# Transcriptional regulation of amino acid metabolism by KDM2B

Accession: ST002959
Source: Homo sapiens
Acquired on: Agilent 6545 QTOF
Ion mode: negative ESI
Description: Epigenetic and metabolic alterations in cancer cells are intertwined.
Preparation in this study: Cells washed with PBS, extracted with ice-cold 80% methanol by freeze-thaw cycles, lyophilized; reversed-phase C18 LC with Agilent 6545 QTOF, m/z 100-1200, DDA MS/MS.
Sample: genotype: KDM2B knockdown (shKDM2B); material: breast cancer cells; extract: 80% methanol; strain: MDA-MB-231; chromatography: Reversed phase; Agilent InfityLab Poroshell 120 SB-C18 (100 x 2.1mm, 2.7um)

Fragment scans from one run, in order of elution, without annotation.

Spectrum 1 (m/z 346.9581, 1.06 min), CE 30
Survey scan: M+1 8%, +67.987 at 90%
LARGE: m/z 75.007 / 142.994
MEDIUM: m/z 112.985
SMALL: m/z 143.999 / 210.970

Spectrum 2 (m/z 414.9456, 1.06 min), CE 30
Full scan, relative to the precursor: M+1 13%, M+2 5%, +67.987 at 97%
LARGE: m/z 142.994
MEDIUM: m/z 75.007 / 112.985
SMALL: m/z 143.999 / 180.971 / 210.985

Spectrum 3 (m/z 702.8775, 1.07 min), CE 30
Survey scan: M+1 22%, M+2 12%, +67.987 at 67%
LARGE: m/z 158.978 / 226.966
MEDIUM: m/z 112.985 / 294.953
SMALL: m/z 75.007 / 130.982 / 142.996 / 159.979 / 180.971 / 227.968 / 235.214 / 248.959 / 278.971 / 295.955

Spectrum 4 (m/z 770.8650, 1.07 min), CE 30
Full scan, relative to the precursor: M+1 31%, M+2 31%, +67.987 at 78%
LARGE: m/z 158.978 / 226.966
MEDIUM: m/z 112.985 / 294.953
SMALL: m/z 130.982 / 142.994 / 159.979 / 180.971 / 210.985 / 226.257 / 227.968 / 248.962 / 278.971 / 295.950 / 362.945 / 651.244

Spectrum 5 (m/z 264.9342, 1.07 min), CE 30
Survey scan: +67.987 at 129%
LARGE: m/z 112.985
SMALL: m/z 50.956 / 61.987 / 100.950 / 113.988 / 129.974 / 202.145 / 218.904 / 253.257 / 255.261

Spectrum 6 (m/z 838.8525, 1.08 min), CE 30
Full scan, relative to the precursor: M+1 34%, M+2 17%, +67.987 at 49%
LARGE: m/z 226.966
MEDIUM: m/z 112.984 / 158.978 / 248.958 / 294.953
SMALL: m/z 65.913 / 75.007 / 142.994 / 159.979 / 165.122 / 180.974 / 227.968 / 278.971 / 362.945 / 412.882

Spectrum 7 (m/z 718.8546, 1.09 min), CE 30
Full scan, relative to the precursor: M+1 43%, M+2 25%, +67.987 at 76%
LARGE: m/z 112.985 / 242.944 / 446.848
MEDIUM: m/z 158.978 / 174.955 / 226.966 / 378.855 / 532.793 / 712.777
SMALL: m/z 75.007 / 113.987 / 142.994 / 180.971 / 310.930 / 514.832 / 580.978 / 644.797 / 662.808

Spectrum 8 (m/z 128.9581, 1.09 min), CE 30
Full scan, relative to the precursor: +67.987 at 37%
LARGE: m/z 69.683
MEDIUM: m/z 50.788 / 59.717 / 64.379 / 79.475 / 82.244 / 103.609 / 111.648 / 113.323

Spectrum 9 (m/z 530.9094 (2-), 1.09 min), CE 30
LARGE: m/z 112.985
MEDIUM: m/z 174.956 / 378.855 / 486.831 / 554.825 / 560.786 / 582.774 / 628.780 / 650.754
SMALL: m/z 75.007 / 242.945 / 285.500 / 304.525 / 418.851 / 526.827 / 647.133 / 668.756 / 718.734

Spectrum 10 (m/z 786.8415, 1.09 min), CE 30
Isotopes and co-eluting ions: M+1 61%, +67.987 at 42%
LARGE: m/z 112.985
MEDIUM: m/z 174.955 / 446.841
SMALL: m/z 158.978 / 180.971 / 226.966 / 242.944 / 248.962 / 310.930 / 378.855 / 412.882 / 514.834 / 532.795 / 582.775 / 600.769 / 644.797 / 712.777 / 780.785

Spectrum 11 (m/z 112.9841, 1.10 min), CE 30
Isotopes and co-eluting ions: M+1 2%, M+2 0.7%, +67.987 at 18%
LARGE: m/z 69.848
MEDIUM: m/z 67.537 / 68.994 / 72.633 / 84.989 / 90.970 / 97.723

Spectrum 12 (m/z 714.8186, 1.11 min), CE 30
LARGE: m/z 92.927 / 94.923
MEDIUM: m/z 96.921 / 102.955 / 374.767 / 442.751 / 540.733 / 542.731 / 544.775 / 588.719
SMALL: m/z 78.958 / 104.953 / 112.985 / 154.927 / 384.792 / 458.747 / 460.795 / 526.769

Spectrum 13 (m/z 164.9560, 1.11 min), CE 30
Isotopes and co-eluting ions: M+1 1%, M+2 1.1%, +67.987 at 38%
LARGE: m/z 96.968
MEDIUM: m/z 78.957

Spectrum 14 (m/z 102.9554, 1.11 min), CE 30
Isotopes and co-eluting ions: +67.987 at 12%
LARGE: m/z 71.114 / 74.961 / 102.955
MEDIUM: m/z 53.789 / 54.949 / 65.330 / 78.777

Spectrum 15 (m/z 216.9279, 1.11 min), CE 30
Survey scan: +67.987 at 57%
LARGE: m/z 96.968
MEDIUM: m/z 78.957 / 198.916

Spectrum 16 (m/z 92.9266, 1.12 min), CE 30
LARGE: m/z 92.927
SMALL: m/z 64.915

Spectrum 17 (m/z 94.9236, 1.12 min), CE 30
LARGE: m/z 94.924
SMALL: m/z 66.970 / 71.992 / 93.059

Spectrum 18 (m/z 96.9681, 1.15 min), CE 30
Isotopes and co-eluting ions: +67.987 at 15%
LARGE: m/z 78.957
MEDIUM: m/z 96.968

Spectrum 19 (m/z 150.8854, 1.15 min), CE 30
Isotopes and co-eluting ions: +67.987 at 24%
LARGE: m/z 92.927

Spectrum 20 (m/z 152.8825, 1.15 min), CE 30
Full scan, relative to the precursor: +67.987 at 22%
LARGE: m/z 92.927 / 94.924

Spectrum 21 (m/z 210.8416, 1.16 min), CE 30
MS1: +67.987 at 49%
LARGE: m/z 92.927 / 94.924
SMALL: m/z 150.885 / 152.882

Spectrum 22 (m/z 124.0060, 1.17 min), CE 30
LARGE: m/z 124.006
MEDIUM: m/z 79.956
SMALL: m/z 78.957 / 91.100

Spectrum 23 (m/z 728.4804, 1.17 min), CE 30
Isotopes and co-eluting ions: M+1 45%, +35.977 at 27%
LARGE: m/z 92.927 / 94.924
MEDIUM: m/z 96.920 / 150.886 / 268.802 / 270.798 / 432.724 / 434.717 / 492.682
SMALL: m/z 152.883 / 210.842 / 266.806 / 374.762 / 436.721 / 490.687 / 516.710 / 548.643 / 574.667

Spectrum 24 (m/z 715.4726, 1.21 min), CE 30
LARGE: m/z 92.927 / 94.923
SMALL: m/z 96.921 / 150.886 / 152.883 / 208.844 / 210.842 / 212.840 / 266.806 / 268.801 / 270.798 / 372.768 / 430.724 / 432.724 / 488.682 / 490.687 / 505.833 / 540.733

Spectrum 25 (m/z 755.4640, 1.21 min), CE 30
LARGE: m/z 92.927 / 94.924
MEDIUM: m/z 96.920 / 432.725
SMALL: m/z 150.886 / 152.883 / 208.844 / 266.802 / 268.801 / 270.798 / 272.795 / 374.762 / 430.733 / 434.720 / 490.687 / 492.682 / 516.409 / 546.649

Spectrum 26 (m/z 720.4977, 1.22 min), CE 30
LARGE: m/z 92.927 / 94.923
MEDIUM: m/z 96.921 / 507.824
SMALL: m/z 124.006 / 141.158 / 145.060 / 146.044 / 183.805 / 447.872 / 464.789 / 494.722 / 509.871 / 543.234 / 568.704 / 580.129 / 589.804 / 709.718

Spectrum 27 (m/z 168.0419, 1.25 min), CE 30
LARGE: m/z 78.957
SMALL: m/z 71.012 / 80.964 / 86.023 / 92.927 / 94.923 / 96.968 / 100.039 / 140.032 / 150.970

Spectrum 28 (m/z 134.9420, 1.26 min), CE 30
LARGE: m/z 75.007 / 96.968
MEDIUM: m/z 72.992
SMALL: m/z 78.957 / 95.039 / 126.935

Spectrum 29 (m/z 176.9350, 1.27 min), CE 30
LARGE: m/z 78.957 / 176.934
MEDIUM: m/z 158.925
SMALL: m/z 118.049

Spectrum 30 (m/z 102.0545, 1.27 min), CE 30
LARGE: m/z 102.054
MEDIUM: m/z 51.512 / 57.848 / 69.805 / 70.002

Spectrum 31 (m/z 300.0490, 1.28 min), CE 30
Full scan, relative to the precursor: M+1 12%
LARGE: m/z 78.957
MEDIUM: m/z 96.968 / 300.048
SMALL: m/z 92.927 / 94.924 / 102.054 / 138.979 / 168.028 / 174.077 / 180.906 / 185.055 / 199.001 / 225.986 / 260.892 / 282.856

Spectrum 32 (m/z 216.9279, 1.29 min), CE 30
LARGE: m/z 96.968
MEDIUM: m/z 78.957 / 198.918
SMALL: m/z 89.023 / 168.043

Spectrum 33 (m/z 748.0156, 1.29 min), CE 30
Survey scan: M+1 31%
LARGE: m/z 402.001 / 628.061
MEDIUM: m/z 78.957 / 92.927 / 94.924 / 96.968 / 198.918 / 216.930 / 238.912 / 262.910 / 282.041 / 312.952 / 322.930 / 363.957 / 424.973 / 444.006 / 495.017 / 585.052

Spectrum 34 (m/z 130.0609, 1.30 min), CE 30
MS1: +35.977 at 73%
LARGE: m/z 88.039
SMALL: m/z 70.587

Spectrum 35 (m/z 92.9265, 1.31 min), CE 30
LARGE: m/z 92.927
SMALL: m/z 60.556 / 66.115 / 69.032 / 85.900

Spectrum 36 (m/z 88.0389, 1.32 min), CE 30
LARGE: m/z 88.039
MEDIUM: m/z 71.028
SMALL: m/z 51.838 / 59.820 / 74.224

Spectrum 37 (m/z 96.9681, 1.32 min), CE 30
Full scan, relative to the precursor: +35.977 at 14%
LARGE: m/z 78.957
MEDIUM: m/z 96.968

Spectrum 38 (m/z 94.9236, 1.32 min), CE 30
LARGE: m/z 94.924
SMALL: m/z 51.352 / 56.163 / 71.223 / 77.792

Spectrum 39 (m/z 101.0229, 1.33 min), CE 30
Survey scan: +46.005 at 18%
LARGE: m/z 59.012 / 73.028
MEDIUM: m/z 71.012 / 71.992

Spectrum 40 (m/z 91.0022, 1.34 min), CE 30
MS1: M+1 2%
LARGE: m/z 72.992
MEDIUM: m/z 51.069 / 56.921 / 75.012

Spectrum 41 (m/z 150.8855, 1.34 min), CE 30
LARGE: m/z 92.927

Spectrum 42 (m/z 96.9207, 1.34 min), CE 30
LARGE: m/z 78.957

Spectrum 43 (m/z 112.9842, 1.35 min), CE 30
LARGE: m/z 68.994
SMALL: m/z 76.966 / 85.028 / 88.882 / 112.985

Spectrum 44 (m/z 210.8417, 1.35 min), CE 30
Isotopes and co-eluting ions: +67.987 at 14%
LARGE: m/z 92.927 / 94.924
SMALL: m/z 80.964 / 112.985 / 152.883

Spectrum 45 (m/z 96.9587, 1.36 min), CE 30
LARGE: m/z 78.957

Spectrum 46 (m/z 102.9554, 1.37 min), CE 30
LARGE: m/z 70.296
MEDIUM: m/z 50.171 / 58.126 / 61.831 / 86.077 / 88.436 / 97.723

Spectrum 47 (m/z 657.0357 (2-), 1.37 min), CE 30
LARGE: m/z 92.927 / 300.049 / 401.994 / 539.069 / 628.062 / 650.032
MEDIUM: m/z 94.924 / 96.968 / 158.925 / 176.934 / 238.908 / 262.910 / 282.036 / 322.931 / 424.976 / 444.005 / 585.047 / 607.023

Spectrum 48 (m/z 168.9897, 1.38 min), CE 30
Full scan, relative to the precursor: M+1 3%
LARGE: m/z 78.957
MEDIUM: m/z 96.968 / 168.989
SMALL: m/z 80.963 / 92.927 / 94.924 / 124.957 / 150.979

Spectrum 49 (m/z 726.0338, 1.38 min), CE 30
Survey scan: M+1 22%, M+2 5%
LARGE: m/z 402.001 / 628.061
MEDIUM: m/z 78.957 / 92.927 / 94.924 / 198.918 / 282.041 / 300.948 / 312.951 / 384.985 / 424.974 / 444.004 / 495.023 / 585.053 / 606.068
SMALL: m/z 240.928 / 362.002 / 629.064

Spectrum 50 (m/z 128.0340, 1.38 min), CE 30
LARGE: m/z 128.034
MEDIUM: m/z 54.932 / 64.898 / 89.943

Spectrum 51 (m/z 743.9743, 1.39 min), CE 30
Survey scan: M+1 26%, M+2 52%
LARGE: m/z 262.910 / 278.860 / 320.871
MEDIUM: m/z 92.927 / 94.924 / 238.911 / 322.930 / 355.932 / 363.957 / 373.944 / 401.993 / 413.895 / 415.955 / 459.961 / 535.007 / 607.029 / 628.062 / 650.043

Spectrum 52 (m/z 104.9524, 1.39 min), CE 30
LARGE: m/z 72.992
MEDIUM: m/z 59.012 / 75.007
SMALL: m/z 61.090 / 70.923 / 79.945

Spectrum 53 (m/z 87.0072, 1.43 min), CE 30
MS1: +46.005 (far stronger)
LARGE: m/z 69.625 / 87.007
SMALL: m/z 58.983 / 84.528

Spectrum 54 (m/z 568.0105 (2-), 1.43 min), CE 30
LARGE: m/z 300.864 / 346.054 / 448.006 / 529.948
MEDIUM: m/z 78.957 / 96.968 / 312.952 / 384.985 / 429.995 / 549.908
SMALL: m/z 134.046 / 158.925 / 211.001 / 282.035 / 323.030 / 449.006 / 530.945 / 606.070

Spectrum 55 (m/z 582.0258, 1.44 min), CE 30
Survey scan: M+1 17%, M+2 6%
LARGE: m/z 312.952 / 448.007
MEDIUM: m/z 78.957 / 134.047 / 158.925 / 328.044 / 346.054 / 426.024 / 429.995 / 545.945
SMALL: m/z 96.968 / 133.013 / 179.056 / 198.918 / 211.002 / 294.939 / 408.016 / 449.007

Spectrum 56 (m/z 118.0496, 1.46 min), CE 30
LARGE: m/z 72.007 / 74.023
MEDIUM: m/z 73.028 / 97.765 / 108.630

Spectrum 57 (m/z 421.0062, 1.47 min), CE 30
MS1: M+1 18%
LARGE: m/z 323.029
MEDIUM: m/z 78.957 / 96.968 / 211.002
SMALL: m/z 59.954 / 92.927 / 111.019 / 139.940 / 223.852 / 280.021 / 294.009 / 297.030 / 302.006 / 322.047 / 324.035 / 342.961 / 350.891 / 360.972

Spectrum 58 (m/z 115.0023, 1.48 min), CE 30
LARGE: m/z 71.012
MEDIUM: m/z 72.044 / 74.023
SMALL: m/z 115.003

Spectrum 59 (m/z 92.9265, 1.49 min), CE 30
LARGE: m/z 92.927
SMALL: m/z 57.225 / 60.957 / 62.394 / 65.218 / 71.885 / 73.201 / 77.175

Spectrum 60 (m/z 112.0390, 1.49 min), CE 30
LARGE: m/z 68.994
MEDIUM: m/z 68.049
SMALL: m/z 54.685 / 59.204 / 59.425 / 66.792 / 71.441 / 84.044 / 96.380
